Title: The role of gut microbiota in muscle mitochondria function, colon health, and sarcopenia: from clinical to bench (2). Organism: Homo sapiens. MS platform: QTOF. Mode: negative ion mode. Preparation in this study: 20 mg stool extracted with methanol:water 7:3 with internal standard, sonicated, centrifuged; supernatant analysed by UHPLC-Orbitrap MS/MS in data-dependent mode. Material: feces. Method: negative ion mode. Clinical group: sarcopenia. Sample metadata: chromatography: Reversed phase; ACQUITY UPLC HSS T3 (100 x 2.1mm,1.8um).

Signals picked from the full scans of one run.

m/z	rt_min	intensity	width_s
201.113	3.53	7.1e2	22
235.101	3.53	5.0e2	5
165.056	3.54	6.9e2	9
239.095	3.55	3.7e2	2
309.100	3.55	3.5e2	15
215.093	3.56	8.8e2	4
158.847	3.56	4.2e2	17
369.166	3.56	3.8e2	7
363.942	3.57	2.6e2	4
141.056	3.58	1.0e3	3
323.901	3.58	7.4e2	5
244.043	3.58	7.4e2	3
217.024	3.58	4.5e2	3
247.155	3.58	8.2e2	5
279.014	3.58	7.7e2	2
287.925	3.58	6.4e2	20
480.223	3.59	1.0e3	3
321.147	3.59	7.4e2	3
448.010	3.59	4.7e2	2
171.066	3.60	2.9e2	10
633.236	3.62	5.4e2	3
271.948	3.62	4.5e2	15
89.007	3.62	3.2e2	10
817.338	3.63	6.3e2	5
119.037	3.63	3.7e2	14
361.139	3.63	1.0e3	3
261.134	3.63	5.2e2	3
217.107	3.65	1.0e3	4
198.907	3.65	4.5e2	19
386.156	3.65	4.0e2	5
363.144	3.66	1.1e3	3
359.135	3.66	6.9e2	2
375.144	3.66	6.0e2	2
261.161	3.66	5.1e2	5
265.106	3.66	4.0e2	2
165.056	3.67	7.6e2	4
255.123	3.67	5.7e2	4
136.078	3.67	4.5e2	4
981.016	3.67	3.7e2	86
257.139	3.67	3.2e2	4
379.178	3.68	6.4e2	4
389.967	3.69	7.1e2	3
351.993	3.69	6.8e2	3
353.990	3.69	4.6e2	2
401.949	3.70	9.4e2	2
263.089	3.70	8.2e2	3
387.969	3.70	7.8e2	3
491.228	3.70	4.6e2	3
403.946	3.71	8.2e2	2
367.970	3.71	7.5e2	2
342.050	3.71	4.6e2	2
304.103	3.71	4.1e2	2
361.132	3.71	3.7e2	2
355.186	3.72	7.7e2	4
267.124	3.72	6.1e2	5
197.903	3.73	5.1e2	90
115.077	3.73	4.5e2	2
287.186	3.73	8.0e2	3
198.907	3.73	3.8e2	7
254.948	3.73	2.5e2	5
311.114	3.74	7.9e2	3
269.951	3.74	6.8e2	20
166.866	3.74	3.9e2	15
119.947	3.74	3.6e2	12
393.893	3.75	3.4e2	8
183.103	3.76	3.8e2	2
97.960	3.76	2.7e2	4
297.946	3.77	1.0e3	3
333.923	3.77	8.7e2	2
335.920	3.77	8.5e2	2
195.063	3.77	7.0e2	3
299.943	3.77	6.2e2	2
295.122	3.78	1.1e3	3
422.218	3.78	6.3e2	3
353.172	3.78	3.7e2	3
99.082	3.78	6.3e2	32
147.046	3.79	4.4e2	2
209.948	3.80	8.3e2	9
730.306	3.81	1.2e3	3
225.113	3.81	7.5e2	5
243.897	3.81	3.4e2	4
220.846	3.82	4.6e2	63
256.822	3.82	2.9e2	9
375.143	3.82	5.2e2	2
189.858	3.82	2.8e2	8
377.160	3.83	1.1e3	3
493.137	3.83	8.7e2	3
480.147	3.83	5.1e2	2
515.120	3.83	4.8e2	2
417.153	3.83	4.4e2	2
491.122	3.83	4.0e2	2
275.150	3.84	6.6e2	3
203.129	3.84	4.5e2	3
379.175	3.86	7.1e2	3
141.092	3.86	5.2e2	2
261.134	3.86	4.3e2	3
375.089	3.86	4.0e2	2
195.066	3.86	3.1e2	2
254.067	3.86	2.8e2	2
402.108	3.87	1.3e3	3
430.025	3.87	1.1e3	3
415.157	3.87	1.0e3	3
359.123	3.87	9.8e2	3
466.000	3.87	9.5e2	3
625.319	3.87	8.2e2	2
437.080	3.87	5.4e2	2
444.070	3.87	5.2e2	3
239.165	3.87	5.1e2	2
231.123	3.87	4.3e2	12
209.082	3.87	1.2e3	3
361.222	3.87	7.6e2	5
299.149	3.88	1.0e3	4
244.119	3.88	5.6e2	2
615.280	3.89	1.2e3	3
321.146	3.90	3.2e2	3
217.108	3.91	7.5e2	3
305.150	3.91	4.7e2	2
243.897	3.91	4.6e2	10
125.017	3.91	4.1e2	3
241.108	3.91	4.1e2	7
203.886	3.91	2.8e2	7
200.129	3.92	1.1e3	3
167.035	3.92	9.9e2	3
285.171	3.92	9.3e2	3
157.087	3.92	8.7e2	34
256.822	3.92	3.2e2	11
983.990	3.92	3.0e2	8
275.149	3.92	4.2e2	3
198.907	3.93	4.6e2	11
287.149	3.94	1.0e3	3
192.958	3.94	7.0e2	56
195.933	3.94	5.8e2	11
158.847	3.94	4.6e2	34
119.948	3.94	3.5e2	4
194.928	3.95	1.0e3	98
201.888	3.95	4.5e2	10
337.175	3.95	3.2e2	8
209.949	3.96	9.4e2	10
222.830	3.96	6.0e2	40
179.841	3.96	5.6e2	12
480.223	3.96	4.6e2	2
145.862	3.96	3.0e2	5
187.007	3.97	6.4e2	2
217.850	3.97	4.0e2	16
166.866	3.97	3.8e2	9
168.887	3.98	3.8e2	10
291.988	3.98	2.8e2	2
287.093	3.99	7.8e2	3
400.171	3.99	5.7e2	18
376.923	3.99	3.8e2	3
238.074	4.00	9.0e2	3
359.137	4.00	8.6e2	6
261.161	4.00	8.5e2	6
241.049	4.00	7.9e2	4
136.077	4.00	6.5e2	5
305.150	4.00	6.0e2	4
265.107	4.00	5.7e2	2
317.034	4.00	5.1e2	3
276.020	4.00	4.8e2	3
300.942	4.00	3.8e2	2
335.130	4.00	3.7e2	2
215.129	4.01	5.3e2	39
111.075	4.01	5.1e2	2
298.946	4.01	5.0e2	3
214.030	4.01	5.0e2	3
187.098	4.01	4.2e2	15
361.134	4.01	3.7e2	4
201.834	4.02	7.9e2	11
314.060	4.02	5.2e2	3
241.108	4.02	2.8e2	3
275.177	4.02	7.0e2	5
373.152	4.03	5.2e2	18
381.105	4.03	3.7e2	4
386.156	4.05	6.6e2	6
263.059	4.05	6.4e2	3
224.092	4.05	4.9e2	2
265.046	4.07	9.9e2	4
363.098	4.07	8.6e2	3
218.045	4.07	7.2e2	4
234.041	4.07	6.9e2	3
439.111	4.07	6.2e2	3
289.165	4.07	5.3e2	2
328.041	4.07	5.3e2	3
421.103	4.07	1.2e3	4
190.051	4.07	9.2e2	3
132.046	4.07	8.9e2	4
405.108	4.07	7.9e2	3
437.097	4.07	7.0e2	3
347.103	4.07	5.3e2	3
129.056	4.07	4.9e2	3
256.038	4.07	4.3e2	2
131.038	4.07	4.2e2	3
364.907	4.07	4.1e2	2
431.121	4.07	4.0e2	2
319.110	4.07	3.6e2	3
425.134	4.07	3.6e2	2
452.109	4.07	3.5e2	2
72.994	4.07	3.5e2	2
377.112	4.07	3.0e2	2
382.899	4.07	2.9e2	2
